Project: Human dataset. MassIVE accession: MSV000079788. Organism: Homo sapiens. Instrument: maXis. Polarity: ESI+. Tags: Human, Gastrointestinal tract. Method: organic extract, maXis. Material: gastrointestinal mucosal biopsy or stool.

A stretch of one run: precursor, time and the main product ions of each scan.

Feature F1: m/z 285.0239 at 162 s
  157.0145   7
  156.0127   100
  132.0148   4
  130.0175   17
  109.0479   6
  108.0455   98
  92.0500   16

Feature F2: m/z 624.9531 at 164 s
  623.0358   35
  622.0327   100
  558.0192   5
  541.0121   4
  540.0078   15
  477.9919   5
  475.9955   4
  393.9734   4
  341.1580   5

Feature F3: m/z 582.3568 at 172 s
  579.8125   46
  339.1833   25
  287.0225   37
  285.0226   26
  261.1626   23
  226.1196   21
  186.9803   24
  183.1163   25
  177.1151   40
  157.0135   23
  156.0139   39
  146.0930   22
  133.0896   100
  124.0813   24

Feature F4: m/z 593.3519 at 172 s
  479.2539   22
  447.2405   19
  337.1698   20
  296.1664   21
  295.1544   21
  251.1269   27
  243.1246   19
  210.1133   24
  178.1162   26
  177.1134   64
  175.1004   21
  134.0928   27
  133.0884   100
  102.0704   32

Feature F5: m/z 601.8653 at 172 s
  329.0795   15
  287.0269   14
  285.0271   22
  272.0945   16
  221.1431   39
  197.0802   15
  177.1157   69
  155.1032   18
  144.0782   16
  133.0883   100
  131.0723   13
  124.0824   32
  117.0950   18
  102.0692   32

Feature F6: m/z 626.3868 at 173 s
  624.0455   49
  623.3528   13
  623.0446   100
  559.0295   13
  542.0184   11
  541.0219   15
  221.1439   23
  177.1141   29
  166.0910   13
  156.0103   11
  133.0886   34
  124.0840   12
  117.0924   11
  102.0682   13

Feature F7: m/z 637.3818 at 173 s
  349.1832   15
  339.1459   26
  287.1555   17
  261.1621   15
  245.1287   15
  221.1458   23
  188.1067   28
  177.1158   39
  175.0977   20
  166.0942   37
  155.0985   32
  144.0802   72
  133.0875   100
  117.0911   18

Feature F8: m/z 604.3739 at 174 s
  602.3362   43
  474.6567   45
  329.1997   74
  321.1296   37
  287.0201   38
  199.1254   37
  177.1163   97
  175.0982   47
  168.1102   48
  156.0149   42
  144.0866   37
  134.0916   52
  133.0874   100
  124.0816   65

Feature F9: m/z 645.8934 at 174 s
  329.1971   12
  265.1680   9
  201.1174   9
  188.1100   21
  177.1153   36
  169.1382   9
  166.0949   26
  155.1036   12
  146.0961   12
  144.0789   46
  133.0883   100
  124.0830   21
  117.0947   14
  102.0682   11

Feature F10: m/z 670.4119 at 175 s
  383.2076   31
  355.1113   20
  337.1736   27
  229.1282   17
  221.1405   35
  203.0213   22
  197.0725   17
  177.1165   79
  155.1054   18
  146.0972   37
  144.0826   26
  133.0879   100
  124.0839   44
  102.0676   31

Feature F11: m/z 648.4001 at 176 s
  645.3636   55
  360.9917   40
  329.1838   49
  233.0655   40
  221.1363   39
  199.1291   42
  177.1145   61
  146.0961   71
  136.0790   49
  134.0938   50
  133.0900   100
  122.0663   49
  117.0947   71
  102.0692   52

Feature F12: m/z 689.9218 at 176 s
  381.1600   12
  298.1719   12
  237.0976   16
  221.1383   24
  188.1035   30
  178.1156   16
  177.1150   50
  166.0921   39
  156.0107   18
  155.1006   19
  144.0800   31
  133.0877   100
  133.0654   12
  102.0696   14

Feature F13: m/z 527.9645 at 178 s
  526.2819   28
  253.1232   32
  222.0927   28
  221.1395   32
  182.0535   38
  177.1102   68
  160.0437   49
  155.0984   32
  153.0658   29
  145.0598   54
  144.0759   51
  133.0847   100
  102.0661   60
  99.0533   29

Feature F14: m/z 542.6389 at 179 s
  540.9522   14
  540.6138   34
  349.1821   17
  204.0683   23
  188.1008   22
  177.1101   41
  166.0869   15
  160.0419   20
  146.0935   14
  144.0748   25
  138.0280   18
  133.0841   100
  124.0796   24
  102.0678   33

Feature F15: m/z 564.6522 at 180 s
  325.1541   8
  188.0954   8
  177.1065   56
  175.0857   10
  166.0828   13
  155.0950   9
  146.0868   13
  144.0722   20
  138.0291   10
  133.0815   100
  133.0601   14
  131.0649   16
  124.0782   24
  102.0643   27

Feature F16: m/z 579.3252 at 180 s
  319.1075   15
  307.1425   18
  305.1252   15
  233.0583   19
  177.1065   64
  175.0888   28
  166.0854   21
  160.0469   23
  144.0706   33
  133.1066   15
  133.0809   100
  124.0767   26
  111.0699   22
  102.0639   50

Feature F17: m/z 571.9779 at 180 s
  570.2864   27
  569.9570   19
  325.1567   22
  319.1002   22
  233.0648   23
  188.0882   24
  184.0648   19
  177.1076   45
  166.0842   28
  160.0407   19
  144.0727   41
  133.0812   100
  124.0762   27
  102.0652   33

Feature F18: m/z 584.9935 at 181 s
  481.2498   22
  325.1517   23
  221.1310   26
  205.0067   25
  188.0967   35
  177.1073   78
  174.0668   22
  166.0845   49
  159.0960   21
  147.0370   22
  144.0730   31
  133.0815   100
  124.0765   35
  102.0639   32

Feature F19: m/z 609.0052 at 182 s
  263.1364   15
  197.0710   15
  188.0931   18
  177.1043   54
  175.0740   14
  166.0820   16
  160.0374   16
  147.0318   14
  144.0691   23
  134.0830   15
  133.0793   100
  124.0723   25
  115.0720   16
  102.0618   39

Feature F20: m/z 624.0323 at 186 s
  622.0260   100
  558.0119   5
  540.0027   13
  477.9864   4

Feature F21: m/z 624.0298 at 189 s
  622.0269   100
  558.0126   5
  540.0031   12
  477.9877   5

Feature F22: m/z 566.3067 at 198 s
  566.3022   8
  253.1039   7
  185.0781   8
  184.0726   100
  177.1102   19
  174.0717   9
  165.0515   7
  160.0460   9
  155.1004   10
  146.0932   8
  138.0318   8
  133.0845   11
  125.0013   7
  124.0809   7

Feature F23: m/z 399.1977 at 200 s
  243.0480   18
  222.0238   62
  220.0261   94
  209.0776   21
  206.0305   54
  205.0344   32
  204.0610   19
  204.0325   100
  190.9941   19
  169.0626   41
  145.0416   18
  137.0584   19
  115.9602   33
  114.0897   19

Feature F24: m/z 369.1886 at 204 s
  300.1467   22
  282.1058   24
  255.1521   25
  255.1219   23
  251.1283   28
  243.0548   30
  239.1274   60
  223.0928   51
  221.1147   36
  181.0848   29
  179.1072   31
  133.0641   100
  123.0408   43
  105.0722   42

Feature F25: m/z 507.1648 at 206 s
  375.1090   30
  373.0685   9
  357.0968   18
  328.0755   12
  314.0576   8
  282.0672   16
  244.0570   8
  243.0521   70
  225.0409   58
  207.0308   52
  189.0206   42
  134.0668   22
  133.0639   100
  105.0700   8

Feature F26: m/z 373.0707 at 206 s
  255.1183   5
  243.0522   23
  226.0518   4
  225.0422   18
  208.1231   6
  207.0309   16
  189.0197   10
  151.0728   5
  145.0310   5
  135.0716   6
  134.0681   10
  133.0635   100
  107.0869   5
  105.0683   9

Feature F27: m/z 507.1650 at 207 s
  376.1104   8
  375.1104   30
  358.0980   10
  357.0991   12
  339.0849   10
  314.0587   15
  282.0703   14
  243.0519   56
  225.0418   54
  207.0315   73
  189.0205   57
  134.0663   23
  133.0634   100
  105.0701   11

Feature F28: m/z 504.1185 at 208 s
  375.1064   10
  373.0675   13
  351.1412   10
  328.0726   10
  314.0606   13
  282.0649   15
  243.0533   22
  239.1159   11
  225.0429   30
  207.0303   22
  189.0199   12
  134.0668   24
  133.0635   100
  103.0539   10

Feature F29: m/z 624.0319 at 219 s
  622.0287   100
  558.0155   5
  540.0048   12
  477.9868   6

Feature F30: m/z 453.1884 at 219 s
  453.1876   100
  300.1190   14
  295.1985   18
  293.1693   12
  261.0437   12
  247.0853   13
  243.0277   13
  237.1458   26
  225.0477   14
  194.0999   11
  165.0190   11
  139.0740   12
  138.0726   12
  133.0624   30

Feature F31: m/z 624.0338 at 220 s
  622.0289   100
  540.0046   12
  477.9894   6

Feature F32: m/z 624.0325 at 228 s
  622.0290   100
  558.0152   4
  540.0063   12
  477.9877   6

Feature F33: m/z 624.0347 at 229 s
  622.0285   100
  558.0149   5
  540.0052   15
  477.9885   6
  475.9921   4

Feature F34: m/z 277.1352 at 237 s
  277.1337   100
  254.0127   11
  243.0939   10
  197.0842   11
  161.9935   12
  152.9426   12
  151.0654   12
  149.0201   19
  148.9983   11
  137.1347   11
  137.0579   10
  133.0607   14
  119.0810   16
  105.0666   10

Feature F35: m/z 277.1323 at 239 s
  277.1313   100
  272.0941   7
  249.1120   11
  244.8791   7
  231.0669   7
  213.0324   7
  206.9749   7
  198.1434   6
  193.8995   6
  149.0927   8
  149.0170   10
  134.9597   7
  133.0587   13
  123.0371   6

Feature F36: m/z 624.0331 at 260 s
  622.0291   100
  540.0061   14
  477.9895   5

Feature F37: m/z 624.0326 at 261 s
  622.0294   100
  558.0168   5
  540.0058   15
  477.9888   6
  475.9930   5
  393.9705   5

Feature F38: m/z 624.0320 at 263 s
  622.0291   100
  558.0159   4
  540.0054   16
  477.9893   5

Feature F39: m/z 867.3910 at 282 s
  454.1833   7
  453.1839   29
  439.1991   11
  438.1967   25
  437.1930   100
  133.0635   6

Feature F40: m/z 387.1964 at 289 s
  332.1357   6
  331.1335   60
  275.0703   16
  231.0795   15
  227.0486   8
  176.0203   8
  175.0169   100

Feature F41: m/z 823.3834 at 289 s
  439.2061   12
  438.1996   33
  437.1971   100
  409.1771   6
  387.1968   4

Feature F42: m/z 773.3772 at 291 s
  388.1956   19
  387.1925   82
  332.1330   20
  331.1301   100
  275.0675   6
  231.0777   6
  175.0151   8

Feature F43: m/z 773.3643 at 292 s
  388.1880   19
  387.1855   86
  332.1270   17
  331.1245   100
  275.0627   5
  231.0744   7
  175.0127   8

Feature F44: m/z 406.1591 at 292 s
  387.1859   21
  333.1281   5
  332.1766   5
  332.1270   22
  331.1244   92
  277.0728   5
  275.0621   31
  231.0738   15
  227.0435   10
  193.0227   7
  181.0288   4
  176.0153   9
  175.0124   100
  147.1164   4

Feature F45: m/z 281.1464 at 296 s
  265.1316   14
  163.1499   9
  161.0973   8
  135.0837   94
  134.0746   17
  133.0672   14
  125.0749   10
  123.0513   8
  119.0881   12
  118.0795   10
  109.1028   8
  108.0932   9
  107.0878   100
  91.0562   9

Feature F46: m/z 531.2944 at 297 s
  263.1374   11
  135.0855   8
  133.0699   19
  120.0936   11
  119.0905   100

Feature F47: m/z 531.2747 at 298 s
  263.1277   9
  135.0804   10
  133.0651   12
  120.0888   11
  119.0858   100

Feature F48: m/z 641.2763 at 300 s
  438.1888   13
  434.1804   10
  391.0950   10
  367.1406   43
  301.1095   13
  300.1068   93
  245.0897   15
  242.0751   12
  233.0710   100
  203.0179   9
  175.0406   33
  166.0359   34
  153.0282   17
  119.0833   52

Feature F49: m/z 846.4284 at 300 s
  437.1859   50
  434.1771   7
  417.2111   6
  416.2082   25
  415.2050   100
  367.1412   8
  300.1072   15
  282.1381   5
  281.1340   28
  147.0628   6
  135.0782   39
  129.0528   7
  120.0862   6
  119.0840   93

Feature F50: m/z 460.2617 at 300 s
  259.0301   6
  227.0791   9
  183.0005   6
  154.9436   6
  151.1445   10
  147.0584   9
  144.0238   6
  135.0782   98
  133.0624   17
  120.0884   9
  119.0845   100
  108.0871   11
  107.0848   29
  104.0635   7

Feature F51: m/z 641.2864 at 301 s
  471.1669   25
  453.1564   25
  437.1974   30
  367.1482   54
  300.1126   100
  245.0913   19
  242.0795   18
  236.0913   22
  235.0740   18
  233.0771   90
  211.0590   22
  175.0434   63
  166.0379   39
  119.0855   38

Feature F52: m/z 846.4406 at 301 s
  437.1931   52
  434.1841   6
  417.2155   5
  416.2149   23
  415.2107   92
  367.1479   8
  300.1110   10
  282.1409   5
  281.1379   32
  147.0643   9
  135.0803   45
  129.0553   5
  120.0897   10
  119.0854   100

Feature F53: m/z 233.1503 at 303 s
  233.1499   100
  218.1220   12
  217.1181   57
  163.1104   13
  156.0941   10
  150.0989   7
  149.0927   35
  147.0782   7
  130.0742   8
  121.1024   9
  119.0837   13
  118.9790   8
  117.0715   8
  95.0469   8

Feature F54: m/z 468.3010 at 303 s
  468.3020   15
  450.2994   14
  409.1629   11
  343.1281   9
  275.2632   10
  258.1020   8
  233.1557   11
  233.1097   9
  195.0995   11
  185.0738   12
  184.0706   100
  135.0795   8
  124.9956   10
  104.1053   37

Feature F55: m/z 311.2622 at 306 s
  307.1245   15
  289.1169   16
  281.1424   14
  268.8448   10
  234.1605   9
  233.1558   100
  217.1241   9
  205.1371   10
  172.0921   9
  165.0955   9
  133.0686   14
  121.0992   10
  111.0867   10
  109.0991   10

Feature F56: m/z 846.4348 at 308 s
  438.1930   5
  437.1891   66
  417.2153   6
  416.2114   20
  415.2074   97
  300.1129   5
  281.1366   36
  263.1216   4
  147.0634   7
  136.0844   7
  135.0794   42
  129.0543   7
  120.0872   6
  119.0847   100

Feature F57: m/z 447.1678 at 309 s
  409.1779   12
  393.1108   9
  392.1074   27
  391.1044   100
  336.0488   11
  335.0438   48
  311.2592   10
  294.9885   10
  259.0136   27
  161.0352   16
  149.0600   11
  135.0796   9
  133.0647   14
  119.0827   15

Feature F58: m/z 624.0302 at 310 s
  622.0258   100
  540.0029   11
  477.9862   6
  475.9898   4

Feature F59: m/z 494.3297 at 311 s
  437.1979   12
  311.2600   6
  185.0786   10
  184.0764   100
  135.0801   7
  125.0020   7

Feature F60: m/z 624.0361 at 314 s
  622.0316   100
  540.0084   14
  477.9928   6

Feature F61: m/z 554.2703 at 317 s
  439.1920   18
  438.1981   24
  437.1910   13
  264.1334   18
  257.1382   100
  213.1114   14
  185.0804   29
  180.0460   16
  171.0618   13
  158.0567   19
  157.0499   31
  155.1062   27
  144.0409   16
  142.0272   20

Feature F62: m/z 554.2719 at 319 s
  511.1504   22
  438.1964   30
  297.1659   47
  268.1669   60
  267.1585   31
  257.1371   95
  213.1105   69
  199.0966   22
  185.0816   29
  172.0737   22
  171.0634   38
  158.0568   28
  157.0485   100
  144.0415   35

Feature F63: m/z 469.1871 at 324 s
  469.1852   100
  461.0660   9
  322.9302   9
  301.0841   9
  299.8506   10
  297.2027   12
  246.1583   11
  239.0393   12
  238.0553   10
  223.0925   11
  205.0107   10
  171.0508   11
  165.0497   9
  47.9699   11

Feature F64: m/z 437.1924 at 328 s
  437.1917   100
  401.1550   8
  388.0346   9
  349.2350   8
  337.2010   14
  303.1212   10
  294.8327   8
  209.0796   8
  203.0827   9
  199.0045   9
  166.0804   11
  133.0653   11
  125.0646   8
  109.1038   8

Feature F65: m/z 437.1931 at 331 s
  437.1901   100
  394.1829   14
  344.9208   14
  303.1258   14
  282.0991   14
  249.1111   12
  222.0397   11
  200.0209   12
  193.1567   11
  184.0715   20
  136.0619   13
  129.9734   11
  107.0909   11
  105.1109   11

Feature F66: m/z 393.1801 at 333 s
  393.1784   100
  343.1991   9
  252.9217   8
  228.9104   7
  227.9611   7
  213.0775   7
  197.1665   7
  192.9579   10
  184.0703   10
  176.9830   7
  174.9884   12
  173.0061   9
  151.1158   7
  111.0433   7

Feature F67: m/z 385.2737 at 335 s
  369.2804   25
  343.1144   25
  315.1372   63
  315.0668   23
  288.1461   24
  287.1400   100
  269.1336   21
  231.0781   40
  227.0851   50
  227.0484   23
  213.0662   78
  189.0191   22
  175.0163   77
  133.0989   24

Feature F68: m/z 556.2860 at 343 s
  380.1466   17
  336.1588   10
  285.1693   9
  258.1410   29
  257.1375   100
  228.1331   12
  185.0804   22
  180.1384   10
  171.0661   12
  157.0496   27
  155.1065   11
  144.0421   14
  142.0263   10
  109.1018   12

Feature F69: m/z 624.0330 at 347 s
  622.0289   100
  540.0054   12
  477.9899   5

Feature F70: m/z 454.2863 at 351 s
  314.2735   17
  313.2692   100
  282.2741   20
  239.2322   4
  155.0074   6

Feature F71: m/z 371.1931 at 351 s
  316.1333   6
  315.1310   47
  259.0702   15
  231.0748   18
  229.0598   5
  176.0160   9
  175.0135   100
  147.1144   5

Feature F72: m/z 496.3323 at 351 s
  496.3326   15
  478.3222   7
  313.2690   12
  185.0735   6
  184.0711   100
  124.9982   5
  104.1057   16

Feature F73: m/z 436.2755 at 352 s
  395.1771   14
  394.1790   24
  393.1733   100
  304.8374   7
  204.2146   5
  184.0720   5
  179.1040   6
  175.0149   6
  163.1074   5
  144.9942   5
  141.9578   7
  133.0652   5
  119.1113   5
  97.9672   6

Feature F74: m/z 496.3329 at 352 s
  496.3324   14
  478.3226   4
  313.2692   7
  185.0741   5
  184.0713   100
  124.9981   7
  104.1056   17

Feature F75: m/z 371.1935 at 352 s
  316.1349   6
  315.1316   45
  259.0689   16
  231.0743   17
  229.0591   6
  176.0162   5
  175.0131   100

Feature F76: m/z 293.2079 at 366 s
  291.1302   13
  282.1605   14
  281.1563   100
  273.1455   28
  272.1509   18
  266.1337   14
  264.1409   15
  263.1496   17
  256.1211   9
  235.1675   95
  230.8966   8
  179.1053   22
  117.9581   11
  115.9594   10

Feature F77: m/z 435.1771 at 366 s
  420.2885   6
  364.2595   12
  284.2945   28
  267.2865   5
  266.2838   100
  155.0101   10

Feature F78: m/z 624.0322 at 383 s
  622.0293   100
  558.0151   6
  540.0048   14
  477.9877   6

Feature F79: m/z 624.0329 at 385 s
  622.0288   100
  558.0129   5
  540.0054   13
  477.9884   6
  475.9907   4
  393.9712   4

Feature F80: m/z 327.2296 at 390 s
  327.2270   100
  310.3029   28
  269.9373   14
  248.7348   12
  243.9709   13
  235.9134   13
  208.8307   12
  203.9477   13
  187.1977   14
  173.0925   13
  169.0549   13
  157.9044   13
  138.1334   19
  116.9857   12

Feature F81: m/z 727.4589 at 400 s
  727.4570   100
  555.0021   2
  511.5732   2
  479.9807   2
  395.2808   2
  341.2964   3
  339.2939   3
  337.2716   3
  307.3037   3
  285.0823   2
  243.1272   2
  184.0721   20
  147.0885   2
  139.0062   2

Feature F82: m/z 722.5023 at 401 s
  722.4978   32
  292.2356   49
  291.2310   71
  255.1522   21
  247.2055   89
  209.1143   21
  207.1354   17
  185.0777   21
  184.0729   100
  178.1166   17
  177.1124   72
  165.0894   18
  134.0881   17
  133.0853   97

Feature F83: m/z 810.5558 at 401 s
  810.5547   23
  793.5294   13
  317.2437   14
  292.2390   15
  291.2324   37
  273.2193   15
  247.2068   27
  184.0743   100
  177.1126   31
  175.0955   16
  165.0898   19
  147.0789   15
  134.0900   17
  133.0858   32

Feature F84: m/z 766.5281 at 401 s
  766.5339   58
  749.5045   22
  335.2558   26
  317.2474   17
  292.2350   30
  291.2296   88
  248.2087   33
  247.2054   73
  221.1336   32
  184.0730   32
  177.1106   38
  175.0971   22
  133.0860   100
  121.0644   17

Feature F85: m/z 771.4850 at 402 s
  771.4842   100
  769.2367   2
  683.4324   1
  458.4834   2
  419.1934   2
  357.0533   1
  291.2319   2
  248.2026   2
  185.0797   2
  184.0734   6
  177.1086   2
  161.0959   2
  159.1182   1
  119.0848   2

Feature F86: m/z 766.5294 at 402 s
  766.5286   57
  750.5042   23
  749.5013   61
  335.2568   30
  317.2522   23
  291.2320   100
  273.2196   23
  248.2087   27
  247.2060   94
  184.0752   67
  177.1134   44
  175.0955   51
  165.0918   36
  133.0852   78

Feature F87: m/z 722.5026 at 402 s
  722.5024   37
  706.4750   18
  705.4813   24
  292.2371   36
  291.2297   100
  247.2047   58
  221.1374   22
  209.1209   21
  184.0734   89
  177.1126   46
  165.0896   25
  163.1119   20
  134.0891   18
  133.0852   70

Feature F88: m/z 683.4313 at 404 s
  683.4342   100
  477.2148   1
  409.9736   1
  375.2170   1
  372.9564   1
  317.2509   1
  312.9849   1
  292.2342   1
  229.1180   1
  191.1040   1
  185.0777   1
  184.0730   3
  180.1373   1
  171.0618   1

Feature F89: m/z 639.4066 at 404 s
  639.4058   100
  554.3004   1
  553.3002   2
  540.2751   1
  483.7505   1
  419.9668   1
  391.1867   1
  260.9442   1
  199.0890   2
  186.0800   2
  185.0764   2
  184.0735   25
  155.0722   1
  125.0001   1

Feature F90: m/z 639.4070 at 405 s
  639.4059   100
  553.2976   2
  455.3761   1
  375.2044   1
  331.2162   1
  287.1535   1
  271.1501   1
  185.0767   2
  184.0731   16

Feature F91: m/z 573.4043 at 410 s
  301.1443   22
  292.2376   24
  291.2345   95
  247.2068   100
  209.1187   16
  184.0760   40
  177.1114   20
  165.0920   36
  147.0829   27
  135.0827   14
  133.0868   74
  121.0670   28
  109.1027   14
  107.0507   14
